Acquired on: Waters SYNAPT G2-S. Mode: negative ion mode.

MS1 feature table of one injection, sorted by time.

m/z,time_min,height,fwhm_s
411.237,8.16,7.4e2,28
307.192,8.16,4.4e2,112
441.251,8.22,1.6e3,20
174.864,8.22,6.7e2,72
423.238,8.22,3.4e2,28
118.933,8.22,3.0e2,64
187.941,8.22,3.0e2,112
104.953,8.22,2.2e2,53
101.923,8.22,2.0e2,43
272.788,8.22,1.5e2,31
328.903,8.30,5.2e2,92
399.238,8.30,5.1e2,25
289.616,8.30,2.7e2,28
588.893,8.30,2.2e2,21
184.915,8.30,1.6e2,25
315.253,8.35,1.7e3,23
295.137,8.35,5.3e2,21
102.949,8.35,4.5e2,69
176.859,8.35,2.4e2,79
300.810,8.35,2.4e2,41
333.134,8.35,1.7e2,31
485.278,8.43,1.0e3,21
271.227,8.43,7.0e2,16
398.886,8.43,3.5e2,129
148.920,8.43,2.8e2,61
275.886,8.43,2.4e2,28
146.923,8.49,4.0e2,152
307.195,8.49,3.7e2,64
176.896,8.57,2.5e2,44
150.915,8.63,4.5e2,124
260.915,8.63,3.6e2,64
233.153,8.63,2.0e2,36
248.081,8.63,1.7e2,33
297.243,8.76,1.6e3,13
315.254,8.76,1.2e3,20
343.248,8.76,1.1e3,25
283.108,8.82,3.1e2,28
349.203,8.82,3.0e2,25
396.890,8.90,6.5e2,109
269.212,8.90,4.4e2,36
